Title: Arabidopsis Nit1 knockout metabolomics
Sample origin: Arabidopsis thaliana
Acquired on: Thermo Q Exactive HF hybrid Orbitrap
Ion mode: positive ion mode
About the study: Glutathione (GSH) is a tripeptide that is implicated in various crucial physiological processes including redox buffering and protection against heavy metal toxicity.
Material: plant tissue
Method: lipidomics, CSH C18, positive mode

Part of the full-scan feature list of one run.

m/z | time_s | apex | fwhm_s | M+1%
753.6190 | 379 | 2.3e6 | 4 | 56
631.4711 | 379 | 2.2e6 | 4 | 41
593.5150 | 379 | 1.9e6 | 3 | 43
152.6324 | 379 | 1.5e6 | 3 | -
552.5150 | 379 | 1.4e6 | 3 | 49
695.6130 | 379 | 1.0e6 | 2 | 52
152.6364 | 379 | 9.3e5 | 3 | -
866.5894 | 379 | 8.8e5 | 8 | 41
782.6460 | 379 | 8.8e5 | 4 | 74
683.4847 | 379 | 8.0e5 | 4 | 38
263.2373 | 379 | 7.4e5 | 3 | -
152.8832 | 379 | 6.6e5 | 3 | -
425.3783 | 379 | 6.4e5 | 2 | -
663.4547 | 379 | 5.7e5 | 12 | 40
141.0006 | 379 | 4.3e6 | 49 | -
214.1019 | 380 | 1.3e6 | 17 | -
867.5430 | 380 | 7.5e5 | 4 | 54
673.4558 | 380 | 5.9e5 | 5 | 44
271.2425 | 381 | 8.5e5 | 7 | -
931.5955 | 381 | 8.3e5 | 3 | 67
641.5123 | 383 | 4.6e6 | 3 | 42
301.1414 | 383 | 4.3e6 | 6 | 19
413.2668 | 383 | 9.7e5 | 7 | 27
436.3425 | 383 | 6.0e5 | 8 | -
878.6703 | 384 | 1.8e6 | 4 | 56
856.6885 | 384 | 1.6e6 | 6 | 58
852.6551 | 385 | 2.6e6 | 3 | 52
830.6727 | 385 | 2.1e6 | 5 | 52
794.5687 | 385 | 1.4e6 | 3 | 53
407.3678 | 385 | 9.5e5 | 5 | 36
866.6648 | 385 | 7.1e5 | 4 | 56
1047.6969 | 385 | 5.3e5 | 3 | 56
619.5479 | 385 | 5.0e5 | 4 | 57
892.6088 | 385 | 1.1e6 | 3 | 42
753.6184 | 386 | 1.4e6 | 3 | 52
870.6234 | 386 | 5.4e6 | 4 | 57
748.6613 | 386 | 4.2e6 | 4 | 60
840.6496 | 386 | 2.0e6 | 4 | 56
1021.6815 | 386 | 8.9e5 | 3 | 51
891.5650 | 387 | 1.5e6 | 3 | 25
339.3053 | 387 | 9.8e5 | 3 | 23
896.6221 | 387 | 7.3e5 | 4 | 61
279.1528 | 387 | 6.3e5 | 11 | -
1016.7254 | 387 | 5.4e5 | 4 | -
395.3679 | 387 | 5.0e5 | 5 | 19
552.5147 | 388 | 1.4e6 | 3 | 33
872.6290 | 388 | 1.0e6 | 4 | -
652.6722 | 388 | 8.7e5 | 4 | 37
980.6481 | 388 | 8.1e5 | 4 | 82
463.4307 | 388 | 5.1e5 | 4 | 32
214.0804 | 388 | 1.5e6 | 34 | -
562.5358 | 388 | 5.3e5 | 4 | 54
892.5351 | 389 | 4.3e6 | 4 | -
223.3818 | 389 | 7.8e5 | 4 | 32
223.6324 | 389 | 5.6e5 | 4 | -
664.5870 | 392 | 6.7e5 | 4 | 45
641.5127 | 392 | 4.7e6 | 3 | 43
568.4285 | 392 | 2.6e6 | 5 | -
880.6304 | 392 | 1.7e6 | 4 | 62
862.6183 | 392 | 1.5e6 | 5 | 58
854.6651 | 392 | 8.9e5 | 4 | 46
662.5730 | 393 | 1.9e6 | 3 | 48
667.5284 | 393 | 1.1e6 | 3 | 44
781.5819 | 393 | 6.0e5 | 3 | 56
165.1277 | 393 | 4.2e6 | 4 | 13
696.5912 | 393 | 3.0e6 | 3 | 54
730.6512 | 393 | 2.6e6 | 3 | 58
701.5491 | 393 | 1.1e6 | 3 | 43
413.2668 | 393 | 1.0e6 | 7 | -
209.0811 | 393 | 7.9e5 | 4 | -
858.6230 | 393 | 7.5e5 | 6 | 61
191.0707 | 393 | 6.6e5 | 7 | -
759.6810 | 393 | 6.3e5 | 5 | -
787.6014 | 393 | 5.7e5 | 5 | -
301.1414 | 394 | 5.0e6 | 10 | 14
737.6222 | 394 | 4.2e6 | 4 | 54
679.4325 | 394 | 1.7e6 | 4 | 51
782.6462 | 394 | 1.3e6 | 5 | 57
617.6030 | 394 | 1.3e6 | 4 | 52
760.6989 | 394 | 1.2e6 | 4 | 49
475.4307 | 394 | 7.6e5 | 4 | -
434.8254 | 395 | 6.5e5 | 4 | -
805.6131 | 396 | 1.2e6 | 4 | 73
654.6044 | 396 | 4.0e6 | 4 | 47
702.6022 | 396 | 3.8e6 | 3 | 48
800.6571 | 396 | 3.8e6 | 4 | 57
824.6179 | 396 | 2.5e6 | 3 | 53
753.6179 | 396 | 2.5e6 | 2 | 54
363.2688 | 396 | 2.2e6 | 3 | 30
848.6596 | 396 | 1.9e6 | 3 | 54
676.5858 | 396 | 1.9e6 | 4 | 44
826.6777 | 396 | 1.5e6 | 4 | 48
820.5851 | 396 | 1.2e6 | 4 | 49
846.5994 | 396 | 7.7e5 | 3 | 49
543.4933 | 396 | 7.3e5 | 5 | -
776.6941 | 396 | 7.2e5 | 2 | 50
410.7786 | 396 | 6.4e5 | 11 | 62
868.6438 | 396 | 5.6e5 | 3 | 61
429.3161 | 396 | 5.6e5 | 3 | -
767.6316 | 396 | 5.1e5 | 2 | -
